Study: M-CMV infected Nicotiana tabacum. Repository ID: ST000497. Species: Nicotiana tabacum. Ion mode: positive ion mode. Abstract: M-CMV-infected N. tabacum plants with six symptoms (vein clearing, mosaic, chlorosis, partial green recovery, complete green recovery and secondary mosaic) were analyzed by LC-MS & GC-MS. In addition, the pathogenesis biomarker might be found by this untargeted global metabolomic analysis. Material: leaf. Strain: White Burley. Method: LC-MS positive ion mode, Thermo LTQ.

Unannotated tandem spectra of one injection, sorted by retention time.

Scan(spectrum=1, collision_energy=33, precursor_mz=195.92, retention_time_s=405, MZ=[163.78,176.99,177.92,181.75], h=[9999,240,234,452])

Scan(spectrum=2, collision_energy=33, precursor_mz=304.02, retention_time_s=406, MZ=[111.09,199.15,285.63,286.82], h=[204,1797,310,9999])

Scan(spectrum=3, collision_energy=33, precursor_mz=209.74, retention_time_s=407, MZ=[134.03,135.16,162.98,163.90,177.02,177.91,191.15,192.25,193.01,195.85], h=[333,287,251,597,352,9999,327,485,1455,653])

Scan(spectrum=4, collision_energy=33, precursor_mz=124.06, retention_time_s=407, MZ=[67.90,105.95,106.94,123.84], h=[714,312,9999,4834])

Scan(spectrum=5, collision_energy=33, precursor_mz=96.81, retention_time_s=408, MZ=[78.81,96.87], h=[224,9999])

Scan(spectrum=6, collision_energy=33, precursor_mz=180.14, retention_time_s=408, MZ=[132.10,132.95,134.03,135.00,146.92,150.98,151.94,161.00,161.98,162.97], h=[985,7358,9652,2389,618,448,284,1021,1393,9999])

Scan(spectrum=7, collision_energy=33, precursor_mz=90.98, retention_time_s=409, MZ=[89.93,90.92], h=[9999,1510])

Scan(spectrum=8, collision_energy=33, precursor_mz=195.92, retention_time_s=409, MZ=[163.20,163.88,177.07,177.97,179.14,181.65], h=[2417,9999,368,377,376,679])

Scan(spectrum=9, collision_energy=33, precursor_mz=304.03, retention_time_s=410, MZ=[111.04,199.14,286.34,286.95], h=[287,2226,2273,9999])

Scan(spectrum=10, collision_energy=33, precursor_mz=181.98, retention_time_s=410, MZ=[133.12,133.99,134.96,135.99,148.94,149.91,162.01,163.12,164.01,164.94], h=[5888,9999,3991,594,1097,211,337,709,1066,496])

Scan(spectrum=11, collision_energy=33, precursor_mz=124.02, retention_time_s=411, MZ=[67.96,106.06,106.93,123.97], h=[911,352,9999,5205])

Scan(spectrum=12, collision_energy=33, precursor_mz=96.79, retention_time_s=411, MZ=[78.02,78.92,96.86], h=[64,271,9999])
